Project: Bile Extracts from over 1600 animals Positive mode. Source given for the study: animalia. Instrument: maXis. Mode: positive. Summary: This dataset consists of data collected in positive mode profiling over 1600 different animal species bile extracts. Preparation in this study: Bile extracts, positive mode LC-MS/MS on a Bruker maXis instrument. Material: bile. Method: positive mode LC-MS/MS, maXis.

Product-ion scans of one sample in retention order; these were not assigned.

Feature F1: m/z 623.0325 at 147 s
(125.990 | 4)
(204.974 | 3)
(269.937 | 5)
(274.936 | 4)
(287.946 | 6)
(289.941 | 8)
(290.928 | 6)
(291.940 | 4)
(311.947 | 4)
(329.954 | 4)
(331.948 | 12)
(333.951 | 3)
(349.963 | 5)
(351.958 | 8)
(353.956 | 5)
(373.963 | 4)
(393.970 | 25)
(395.960 | 5)
(411.972 | 4)
(413.978 | 15)
(414.961 | 4)
(415.975 | 14)
(455.985 | 19)
(456.992 | 3)
(457.984 | 8)
(475.989 | 22)
(477.991 | 39)
(478.986 | 6)
(540.006 | 100)
(541.007 | 13)
(558.017 | 40)
(559.017 | 4)
(623.033 | 93)

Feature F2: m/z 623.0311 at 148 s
(125.989 | 3)
(204.976 | 4)
(245.938 | 4)
(269.937 | 5)
(287.947 | 4)
(289.945 | 9)
(290.928 | 7)
(291.936 | 5)
(329.956 | 4)
(331.953 | 12)
(333.949 | 3)
(351.964 | 7)
(352.943 | 4)
(353.956 | 5)
(373.965 | 5)
(391.974 | 3)
(393.968 | 21)
(395.968 | 5)
(413.974 | 16)
(415.974 | 16)
(455.988 | 19)
(457.981 | 5)
(475.993 | 25)
(477.990 | 39)
(478.982 | 5)
(540.005 | 100)
(541.013 | 13)
(558.016 | 33)
(559.019 | 3)
(623.034 | 88)

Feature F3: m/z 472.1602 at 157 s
(136.076 | 4)
(149.091 | 3)
(157.097 | 3)
(193.031 | 4)
(235.043 | 6)
(235.080 | 15)
(236.080 | 6)
(246.092 | 4)
(249.085 | 7)
(259.024 | 4)
(265.085 | 100)
(266.083 | 17)
(267.100 | 12)
(281.109 | 12)
(293.175 | 4)
(301.067 | 6)
(317.136 | 3)
(333.227 | 4)
(334.985 | 3)
(339.227 | 4)
(355.100 | 3)
(441.108 | 15)
(442.132 | 5)
(472.160 | 5)

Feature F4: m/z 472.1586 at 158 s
(103.043 | 3)
(111.079 | 2)
(139.042 | 3)
(180.110 | 2)
(197.093 | 3)
(198.124 | 3)
(207.028 | 4)
(221.072 | 3)
(223.039 | 3)
(223.070 | 4)
(235.076 | 9)
(241.098 | 2)
(249.022 | 3)
(249.100 | 2)
(263.077 | 2)
(265.086 | 100)
(266.090 | 27)
(267.103 | 14)
(268.100 | 3)
(279.093 | 3)
(281.115 | 6)
(296.118 | 4)
(298.145 | 4)
(301.070 | 7)
(399.072 | 3)
(438.129 | 3)
(441.041 | 3)
(441.116 | 19)
(442.120 | 5)
(469.181 | 3)
(472.157 | 2)

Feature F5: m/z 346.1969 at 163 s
(109.098 | 3)
(130.054 | 3)
(138.053 | 3)
(181.091 | 3)
(197.137 | 5)
(199.121 | 4)
(213.100 | 4)
(223.118 | 4)
(225.088 | 3)
(229.102 | 9)
(233.030 | 6)
(241.099 | 5)
(253.085 | 5)
(255.102 | 5)
(257.089 | 22)
(258.085 | 7)
(265.099 | 3)
(268.088 | 5)
(278.154 | 3)
(282.120 | 6)
(283.105 | 8)
(284.105 | 6)
(285.042 | 6)
(285.078 | 5)
(286.061 | 3)
(287.100 | 6)
(291.007 | 3)
(305.253 | 3)
(309.085 | 3)
(326.108 | 5)
(327.077 | 13)
(328.083 | 7)
(328.199 | 3)
(331.184 | 4)
(332.178 | 3)
(346.199 | 100)

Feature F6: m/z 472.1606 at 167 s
(207.074 | 2)
(223.077 | 6)
(224.070 | 2)
(235.072 | 18)
(236.074 | 5)
(252.077 | 2)
(253.089 | 2)
(265.085 | 100)
(266.045 | 4)
(266.087 | 22)
(267.098 | 18)
(281.130 | 3)
(296.118 | 3)
(298.143 | 4)
(441.117 | 21)
(442.120 | 2)

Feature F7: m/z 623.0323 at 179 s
(245.937 | 4)
(247.932 | 3)
(269.936 | 5)
(287.944 | 5)
(289.942 | 8)
(290.925 | 4)
(291.940 | 5)
(292.925 | 3)
(309.958 | 4)
(311.945 | 4)
(329.959 | 5)
(331.955 | 11)
(333.943 | 4)
(349.964 | 3)
(351.958 | 9)
(352.945 | 3)
(353.954 | 4)
(373.967 | 4)
(391.978 | 4)
(393.968 | 25)
(395.971 | 4)
(411.980 | 4)
(413.975 | 14)
(415.971 | 13)
(416.960 | 4)
(455.987 | 20)
(457.983 | 6)
(475.992 | 24)
(476.996 | 4)
(477.990 | 41)
(478.986 | 8)
(540.007 | 100)
(541.011 | 9)
(558.016 | 32)
(559.017 | 5)
(623.033 | 90)

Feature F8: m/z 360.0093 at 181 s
(145.102 | 2)
(170.967 | 2)
(201.119 | 2)
(203.066 | 5)
(203.106 | 2)
(204.071 | 7)
(206.927 | 2)
(215.013 | 2)
(220.008 | 2)
(222.112 | 2)
(225.092 | 2)
(229.049 | 3)
(231.091 | 9)
(232.103 | 4)
(237.090 | 2)
(239.055 | 3)
(245.045 | 2)
(245.108 | 45)
(246.112 | 9)
(257.104 | 2)
(273.109 | 3)
(285.109 | 3)
(285.124 | 3)
(286.091 | 3)
(301.100 | 3)
(314.165 | 4)
(316.084 | 4)
(316.113 | 5)
(316.180 | 100)
(317.185 | 23)
(318.182 | 4)
(321.119 | 2)
(339.183 | 4)
(342.163 | 4)
(343.153 | 2)

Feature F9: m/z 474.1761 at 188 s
(141.017 | 4)
(185.132 | 4)
(207.063 | 4)
(209.077 | 3)
(215.149 | 4)
(222.081 | 3)
(235.079 | 13)
(236.086 | 3)
(237.095 | 5)
(239.141 | 3)
(249.088 | 9)
(250.013 | 5)
(250.096 | 24)
(251.072 | 7)
(251.099 | 8)
(252.078 | 5)
(253.086 | 4)
(254.155 | 3)
(255.100 | 3)
(265.030 | 5)
(265.087 | 24)
(266.093 | 33)
(267.102 | 54)
(268.101 | 8)
(274.095 | 4)
(275.088 | 3)
(281.036 | 5)
(281.116 | 100)
(282.054 | 3)
(282.117 | 22)
(298.140 | 8)
(305.110 | 5)
(327.105 | 4)
(441.121 | 3)
(457.139 | 13)
(458.145 | 4)

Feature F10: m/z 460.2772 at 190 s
(133.094 | 4)
(145.107 | 5)
(157.097 | 4)
(158.074 | 4)
(176.156 | 7)
(199.145 | 12)
(201.121 | 5)
(207.080 | 9)
(221.029 | 4)
(227.082 | 5)
(231.061 | 4)
(235.072 | 11)
(252.009 | 5)
(255.105 | 5)
(265.087 | 37)
(266.082 | 12)
(266.168 | 4)
(272.031 | 4)
(285.125 | 5)
(285.180 | 5)
(320.171 | 4)
(324.123 | 5)
(338.205 | 7)
(340.228 | 5)
(349.204 | 5)
(350.212 | 5)
(368.229 | 11)
(415.261 | 10)
(416.261 | 8)
(441.129 | 6)
(442.120 | 4)
(442.259 | 10)
(443.163 | 8)
(443.254 | 100)
(444.257 | 27)
(460.280 | 24)

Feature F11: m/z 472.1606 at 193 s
(207.081 | 2)
(217.058 | 3)
(223.072 | 5)
(235.073 | 10)
(236.080 | 3)
(237.082 | 3)
(247.066 | 3)
(248.087 | 3)
(265.086 | 100)
(266.091 | 23)
(267.070 | 4)
(267.095 | 5)
(281.113 | 3)
(296.122 | 3)
(441.113 | 23)
(442.125 | 6)
(443.123 | 3)
(453.166 | 2)
(472.164 | 6)

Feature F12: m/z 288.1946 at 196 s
(123.065 | 5)
(158.095 | 1)
(174.065 | 1)
(176.108 | 1)
(181.085 | 1)
(187.094 | 1)
(199.100 | 1)
(201.072 | 1)
(201.109 | 2)
(202.126 | 1)
(217.107 | 1)
(229.109 | 3)
(230.115 | 6)
(232.096 | 1)
(233.103 | 3)
(245.103 | 15)
(247.117 | 2)
(252.171 | 1)
(257.102 | 6)
(258.111 | 2)
(259.087 | 1)
(261.098 | 22)
(262.107 | 2)
(270.185 | 1)
(273.169 | 6)
(274.177 | 2)
(275.029 | 1)
(275.114 | 15)
(276.118 | 1)
(288.194 | 100)

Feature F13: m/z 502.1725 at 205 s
(107.083 | 2)
(197.126 | 2)
(219.070 | 3)
(237.086 | 4)
(239.101 | 2)
(241.077 | 3)
(241.115 | 3)
(243.077 | 2)
(253.087 | 4)
(261.151 | 5)
(265.085 | 17)
(266.084 | 2)
(269.078 | 3)
(273.147 | 3)
(280.072 | 8)
(281.077 | 3)
(283.083 | 3)
(295.097 | 100)
(296.099 | 27)
(297.022 | 2)
(297.097 | 4)
(308.074 | 2)
(325.111 | 2)
(325.137 | 2)
(326.143 | 4)
(327.135 | 2)
(329.176 | 2)
(471.121 | 26)
(472.139 | 7)
(473.121 | 2)
(502.175 | 5)

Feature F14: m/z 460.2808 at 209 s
(105.068 | 5)
(121.056 | 3)
(124.072 | 6)
(125.061 | 3)
(143.077 | 5)
(147.121 | 4)
(149.084 | 3)
(161.097 | 3)
(161.130 | 4)
(171.107 | 4)
(173.131 | 4)
(175.114 | 3)
(185.088 | 3)
(185.130 | 3)
(187.102 | 3)
(189.104 | 4)
(199.150 | 11)
(209.137 | 5)
(210.105 | 3)
(213.121 | 3)
(217.159 | 9)
(236.132 | 4)
(267.169 | 4)
(287.049 | 9)
(312.182 | 4)
(320.184 | 5)
(338.195 | 8)
(350.217 | 5)
(368.225 | 10)
(415.258 | 7)
(416.248 | 4)
(425.252 | 4)
(442.271 | 10)
(443.253 | 100)
(444.258 | 31)
(460.281 | 15)

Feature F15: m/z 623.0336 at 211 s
(125.992 | 4)
(269.933 | 5)
(274.938 | 4)
(289.946 | 6)
(290.924 | 4)
(291.941 | 5)
(309.948 | 3)
(329.956 | 4)
(331.954 | 10)
(333.947 | 5)
(351.961 | 11)
(352.946 | 4)
(353.952 | 5)
(373.963 | 4)
(393.971 | 23)
(395.972 | 4)
(413.978 | 14)
(415.975 | 15)
(455.987 | 19)
(457.980 | 5)
(475.994 | 20)
(477.990 | 39)
(478.998 | 5)
(540.006 | 100)
(541.009 | 12)
(558.016 | 35)
(559.013 | 4)
(623.034 | 98)

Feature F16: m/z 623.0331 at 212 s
(125.989 | 5)
(269.938 | 5)
(274.933 | 3)
(287.947 | 6)
(289.941 | 7)
(290.922 | 6)
(291.936 | 4)
(292.920 | 3)
(309.954 | 5)
(329.959 | 4)
(331.954 | 14)
(333.952 | 5)
(351.957 | 10)
(353.958 | 6)
(371.967 | 4)
(373.960 | 5)
(391.965 | 4)
(393.968 | 26)
(395.965 | 6)
(411.980 | 3)
(413.977 | 14)
(415.971 | 20)
(416.964 | 3)
(455.990 | 22)
(457.988 | 7)
(475.993 | 26)
(477.987 | 36)
(478.980 | 4)
(494.002 | 3)
(540.005 | 100)
(541.005 | 12)
(557.915 | 3)
(558.019 | 37)
(559.023 | 5)
(623.032 | 91)

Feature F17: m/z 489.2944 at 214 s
(105.068 | 2)
(108.078 | 3)
(110.095 | 5)
(121.098 | 2)
(123.042 | 8)
(133.099 | 2)
(135.078 | 2)
(141.015 | 2)
(143.085 | 4)
(145.104 | 2)
(151.072 | 8)
(158.079 | 3)
(161.133 | 2)
(165.056 | 2)
(175.152 | 3)
(185.132 | 2)
(187.144 | 2)
(199.146 | 3)
(217.158 | 2)
(229.163 | 2)
(250.094 | 2)
(263.107 | 3)
(266.094 | 2)
(281.117 | 20)
(282.114 | 4)
(301.189 | 2)
(312.156 | 5)
(313.165 | 2)
(336.225 | 2)
(354.239 | 2)
(411.258 | 3)
(429.276 | 3)
(471.278 | 2)
(472.279 | 2)
(474.245 | 2)
(489.294 | 100)

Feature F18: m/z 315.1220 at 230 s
(117.072 | 9)
(123.043 | 16)
(137.055 | 17)
(139.035 | 13)
(143.094 | 9)
(147.040 | 11)
(147.069 | 13)
(149.056 | 16)
(151.024 | 9)
(159.083 | 14)
(161.091 | 10)
(162.057 | 15)
(184.090 | 10)
(191.075 | 8)
(199.082 | 9)
(210.088 | 17)
(211.082 | 9)
(211.106 | 10)
(212.104 | 9)
(227.081 | 14)
(227.118 | 22)
(228.098 | 13)
(229.127 | 8)
(238.079 | 9)
(240.087 | 10)
(241.099 | 22)
(245.001 | 9)
(245.044 | 100)
(246.041 | 9)
(255.114 | 57)
(256.087 | 36)
(256.102 | 35)
(257.099 | 14)
(266.064 | 8)
(268.077 | 27)
(283.099 | 9)

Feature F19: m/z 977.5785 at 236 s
(126.017 | 9)
(201.160 | 3)
(208.060 | 4)
(215.185 | 2)
(302.140 | 2)
(317.218 | 3)
(335.236 | 14)
(336.235 | 2)
(339.233 | 3)
(339.268 | 6)
(353.246 | 11)
(354.247 | 4)
(371.257 | 7)
(410.268 | 9)
(411.270 | 3)
(428.281 | 14)
(429.279 | 3)
(446.291 | 41)
(447.289 | 8)
(460.252 | 9)
(461.252 | 2)
(462.255 | 2)
(463.313 | 4)
(464.282 | 100)
(465.289 | 22)
(466.285 | 7)
(478.262 | 21)
(479.266 | 7)
(480.241 | 3)
(482.293 | 5)
(486.283 | 3)
(496.272 | 54)
(497.275 | 16)
(498.279 | 5)
(514.291 | 3)
(522.290 | 2)

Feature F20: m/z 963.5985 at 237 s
(126.020 | 17)
(317.223 | 2)
(335.237 | 6)
(337.253 | 9)
(338.258 | 3)
(353.245 | 5)
(355.262 | 8)
(356.261 | 3)
(410.267 | 14)
(411.274 | 5)
(428.278 | 14)
(429.277 | 6)
(430.267 | 3)
(446.287 | 27)
(447.294 | 8)
(448.270 | 2)
(462.267 | 11)
(463.270 | 6)
(464.211 | 3)
(464.281 | 28)
(465.296 | 8)
(480.277 | 100)
(481.281 | 36)
(482.279 | 10)
(483.285 | 2)
(498.285 | 19)
(499.293 | 6)
(500.282 | 2)

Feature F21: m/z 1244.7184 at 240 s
(480.276 | 37)
(481.280 | 11)
(482.280 | 3)
(498.287 | 58)
(499.292 | 18)
(500.288 | 6)
(995.571 | 100)
(996.575 | 61)
(997.575 | 31)
(998.579 | 11)
(999.585 | 3)

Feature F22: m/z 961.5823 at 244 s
(126.020 | 15)
(292.188 | 5)
(335.236 | 6)
(337.251 | 6)
(353.247 | 8)
(354.252 | 2)
(355.263 | 9)
(356.264 | 2)
(371.256 | 9)
(372.258 | 3)
(402.261 | 5)
(410.268 | 9)
(411.272 | 3)
(412.248 | 2)
(420.274 | 2)
(428.278 | 19)
(429.281 | 5)
(430.258 | 17)
(431.262 | 4)
(444.277 | 3)
(446.287 | 84)
(447.292 | 24)
(448.270 | 13)
(449.273 | 2)
(462.271 | 16)
(463.272 | 4)
(464.288 | 3)
(480.276 | 100)
(481.280 | 29)
(482.275 | 8)
(498.285 | 22)
(499.292 | 7)

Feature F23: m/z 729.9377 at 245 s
(126.020 | 15)
(292.189 | 2)
(335.237 | 5)
(337.250 | 7)
(353.246 | 8)
(355.261 | 9)
(356.268 | 4)
(371.255 | 9)
(372.255 | 2)
(402.257 | 3)
(410.267 | 5)
(428.277 | 10)
(429.278 | 5)
(430.259 | 7)
(431.255 | 3)
(446.288 | 45)
(447.291 | 14)
(448.271 | 7)
(462.264 | 12)
(463.273 | 3)
(464.269 | 2)
(480.276 | 100)
(481.278 | 32)
(482.277 | 8)
(498.287 | 28)
(499.290 | 9)
(500.287 | 3)

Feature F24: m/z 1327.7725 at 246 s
(480.276 | 33)
(481.279 | 11)
(482.277 | 3)
(498.288 | 55)
(499.292 | 14)
(500.289 | 6)
(995.572 | 100)
(996.574 | 59)
(997.579 | 28)
(998.576 | 10)
(999.577 | 3)

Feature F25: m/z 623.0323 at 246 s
(125.989 | 4)
(287.948 | 4)
(289.941 | 8)
(290.927 | 5)
(291.939 | 5)
(329.953 | 4)
(331.955 | 13)
(333.947 | 4)
(351.957 | 9)
(353.953 | 5)
(373.970 | 4)
(393.971 | 22)
(395.963 | 5)
(413.977 | 13)
(415.974 | 14)
(455.987 | 19)
(457.985 | 7)
(475.992 | 21)
(477.988 | 37)
(478.988 | 6)
(540.006 | 100)
(541.009 | 14)
(558.016 | 30)
(623.032 | 99)

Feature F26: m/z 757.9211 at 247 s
(126.019 | 8)
(148.002 | 11)
(184.073 | 4)
(259.143 | 4)
(337.252 | 6)
(338.253 | 3)
(355.262 | 7)
(462.264 | 21)
(463.267 | 5)
(464.272 | 3)
(480.276 | 100)
(481.280 | 30)
(482.279 | 9)
(483.280 | 2)
(498.288 | 35)
(499.289 | 11)
(500.286 | 3)
(502.258 | 4)
(520.269 | 89)
(521.272 | 26)
(522.266 | 10)

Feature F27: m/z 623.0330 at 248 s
(287.946 | 4)
(289.941 | 6)
(291.938 | 5)
(329.954 | 5)
(331.953 | 10)
(351.960 | 8)
(352.942 | 4)
(353.958 | 6)
(373.964 | 5)
(391.974 | 4)
(393.971 | 22)
(395.968 | 4)
(413.975 | 14)
(415.972 | 12)
(455.988 | 20)
(457.982 | 5)
(475.994 | 24)
(477.989 | 40)
(478.985 | 5)
(540.006 | 96)
(541.007 | 12)
(558.015 | 34)
(559.019 | 5)
(623.032 | 100)

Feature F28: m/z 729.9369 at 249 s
(126.020 | 14)
(337.253 | 7)
(338.256 | 2)
(353.247 | 2)
(355.261 | 11)
(356.263 | 3)
(410.267 | 5)
(412.285 | 2)
(428.280 | 11)
(429.285 | 3)
(430.293 | 4)
(446.290 | 19)
(447.293 | 5)
(462.266 | 11)
(463.273 | 3)
(464.297 | 8)
(465.303 | 2)
(480.277 | 100)
(481.280 | 29)
(482.278 | 8)
(498.287 | 28)
(499.290 | 9)
(500.284 | 2)

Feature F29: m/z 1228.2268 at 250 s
(428.278 | 4)
(445.210 | 2)
(446.289 | 8)
(447.291 | 4)
(448.301 | 2)
(462.277 | 9)
(463.229 | 4)
(464.234 | 3)
(464.302 | 6)
(465.308 | 2)
(466.315 | 5)
(480.278 | 58)
(481.280 | 19)
(482.274 | 6)
(498.288 | 100)
(499.290 | 32)
(500.288 | 9)
(501.293 | 2)
(961.456 | 3)
(961.582 | 22)
(962.474 | 2)
(962.588 | 12)
(963.601 | 8)
(964.578 | 4)
(995.575 | 74)
(996.358 | 2)
(996.578 | 38)
(997.583 | 21)
(998.580 | 8)
(999.549 | 2)
(999.580 | 2)

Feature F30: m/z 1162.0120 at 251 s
(462.270 | 2)
(480.276 | 79)
(481.283 | 23)
(482.224 | 2)
(482.276 | 8)
(483.277 | 2)
(498.288 | 100)
(499.290 | 26)
(500.289 | 9)
(501.290 | 3)
(995.332 | 2)
(995.573 | 68)
(996.578 | 42)
(997.577 | 23)
(998.577 | 8)

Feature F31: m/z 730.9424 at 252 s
(126.020 | 11)
(128.017 | 3)
(319.242 | 3)
(335.234 | 3)
(337.250 | 12)
(338.253 | 3)
(355.259 | 11)
(356.263 | 4)
(410.250 | 3)
(412.283 | 13)
(413.297 | 3)
(428.279 | 6)
(429.289 | 2)
(430.291 | 19)
(431.299 | 8)
(446.294 | 7)
(447.289 | 2)
(448.286 | 2)
(462.270 | 17)
(463.263 | 4)
(464.294 | 5)
(465.296 | 2)
(480.276 | 100)
(481.280 | 30)
(482.281 | 10)
(483.285 | 4)
(498.287 | 23)
(499.289 | 7)
(500.287 | 3)

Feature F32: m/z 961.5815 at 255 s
(126.020 | 14)
(319.241 | 3)
(335.235 | 30)
(336.241 | 9)
(337.250 | 12)
(353.246 | 7)
(355.261 | 13)
(356.265 | 4)
(371.256 | 5)
(402.261 | 3)
(410.267 | 25)
(411.272 | 8)
(412.282 | 13)
(428.279 | 42)
(429.281 | 14)
(430.293 | 31)
(431.297 | 7)
(444.275 | 4)
(446.289 | 100)
(447.292 | 35)
(448.271 | 25)
(449.271 | 8)
(462.273 | 17)
(463.276 | 4)
(464.299 | 36)
(465.301 | 12)
(466.307 | 5)
(476.264 | 23)
(477.265 | 6)
(480.276 | 99)
(481.281 | 25)
(482.276 | 6)
(494.274 | 19)
(495.276 | 6)
(498.286 | 22)
(499.291 | 5)

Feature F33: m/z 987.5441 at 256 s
(126.020 | 11)
(292.189 | 5)
(337.251 | 5)
(355.260 | 7)
(384.253 | 4)
(394.238 | 3)
(401.230 | 2)
(402.261 | 10)
(403.263 | 2)
(412.246 | 6)
(414.262 | 5)
(420.271 | 4)
(422.234 | 3)
(430.258 | 16)
(431.262 | 4)
(432.274 | 3)
(440.242 | 3)
(446.288 | 4)
(448.268 | 65)
(449.271 | 15)
(450.273 | 2)
(458.252 | 6)
(462.267 | 11)
(466.284 | 2)
(476.263 | 68)
(477.267 | 16)
(478.270 | 3)
(480.277 | 100)
(481.280 | 17)
(494.273 | 75)
(495.278 | 18)
(496.281 | 3)
(498.286 | 28)
(499.291 | 4)
(520.272 | 8)
(521.272 | 2)

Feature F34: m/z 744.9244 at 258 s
(126.020 | 12)
(337.252 | 6)
(355.262 | 8)
(356.267 | 2)
(448.270 | 3)
(462.266 | 10)
(463.270 | 3)
(476.265 | 4)
(480.277 | 100)
(481.280 | 26)
(482.280 | 7)
(494.272 | 3)
(498.287 | 28)
(499.290 | 7)

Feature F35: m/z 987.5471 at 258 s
(126.020 | 11)
(335.232 | 5)
(337.252 | 7)
(355.260 | 7)
(402.262 | 2)
(410.272 | 3)
(412.257 | 3)
(428.264 | 3)
(430.255 | 5)
(446.290 | 14)
(447.296 | 4)
(448.268 | 19)
(449.271 | 3)
(462.265 | 10)
(464.300 | 8)
(476.262 | 19)
(477.273 | 4)
(480.276 | 100)
(481.279 | 17)
(482.283 | 5)
(486.281 | 4)
(494.275 | 16)
(495.277 | 3)
(498.289 | 27)
(499.292 | 6)
(520.268 | 28)
(521.272 | 9)
(522.266 | 3)

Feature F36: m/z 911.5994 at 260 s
(158.080 | 29)
(159.084 | 4)
(213.163 | 2)
(283.168 | 3)
(319.241 | 7)
(335.232 | 3)
(337.251 | 34)
(338.258 | 7)
(353.243 | 3)
(371.253 | 4)
(410.268 | 4)
(412.283 | 100)
(413.285 | 25)
(414.287 | 4)
(428.277 | 7)
(430.293 | 23)
(431.290 | 7)
(446.289 | 28)
(447.294 | 7)
(448.305 | 5)
(449.306 | 2)
(480.284 | 2)

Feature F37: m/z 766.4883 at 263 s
(97.062 | 8)
(147.079 | 24)
(148.084 | 3)
(171.076 | 3)
(173.095 | 31)
(174.097 | 4)
(187.112 | 35)
(188.114 | 5)
(223.111 | 4)
(265.157 | 19)
(266.161 | 5)
(283.169 | 100)
(284.172 | 24)
(285.176 | 3)
(301.179 | 24)
(302.185 | 6)
(303.184 | 3)
(335.235 | 2)
(337.250 | 3)
(412.285 | 8)
(413.293 | 2)
(428.279 | 3)
(430.295 | 3)
(446.290 | 5)

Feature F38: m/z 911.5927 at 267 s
(158.082 | 7)
(173.132 | 3)
(238.143 | 4)
(292.190 | 4)
(307.167 | 5)
(325.182 | 4)
(335.236 | 11)
(336.237 | 3)
(337.253 | 12)
(339.267 | 6)
(353.247 | 16)
(354.245 | 5)
(371.258 | 16)
(372.256 | 3)
(410.266 | 12)
(412.284 | 54)
(413.286 | 13)
(414.297 | 26)
(415.304 | 6)
(426.257 | 3)
(428.278 | 24)
(429.280 | 6)
(430.292 | 32)
(431.296 | 9)
(432.310 | 14)
(443.209 | 3)
(444.215 | 3)
(444.276 | 10)
(445.278 | 4)
(446.288 | 100)
(447.292 | 30)
(448.301 | 12)
(450.324 | 4)
(462.285 | 16)
(463.286 | 5)
(464.299 | 9)

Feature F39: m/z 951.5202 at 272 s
(158.078 | 3)
(199.144 | 3)
(217.158 | 5)
(292.189 | 18)
(293.197 | 5)
(335.237 | 6)
(339.232 | 10)
(357.242 | 6)
(371.253 | 4)
(401.232 | 8)
(402.265 | 17)
(403.259 | 4)
(412.285 | 6)
(414.261 | 4)
(414.298 | 3)
(428.276 | 4)
(430.257 | 56)
(431.263 | 15)
(432.273 | 98)
(433.277 | 24)
(434.268 | 3)
(446.288 | 17)
(447.292 | 4)
(448.306 | 8)
(460.270 | 23)
(461.271 | 6)
(476.264 | 100)
(477.265 | 27)
(478.275 | 14)
(480.279 | 6)
(486.282 | 3)
(488.295 | 3)
(496.288 | 9)
(498.249 | 4)
(500.259 | 19)
(501.264 | 8)

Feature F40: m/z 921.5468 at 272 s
(106.048 | 6)
(217.159 | 8)
(292.191 | 23)
(335.236 | 11)
(337.253 | 7)
(339.224 | 6)
(339.258 | 5)
(353.246 | 5)
(355.263 | 6)
(357.240 | 5)
(371.255 | 8)
(401.230 | 9)
(402.263 | 14)
(412.278 | 14)
(413.285 | 10)
(414.293 | 25)
(415.301 | 7)
(428.277 | 11)
(430.257 | 59)
(431.275 | 10)
(432.273 | 60)
(433.278 | 13)
(444.276 | 7)
(446.288 | 42)
(447.293 | 14)
(448.300 | 12)
(449.306 | 7)
(460.271 | 21)
(460.301 | 20)
(461.299 | 5)
(472.302 | 7)
(476.264 | 100)
(477.268 | 18)
(478.316 | 26)
(479.311 | 5)
(496.291 | 5)
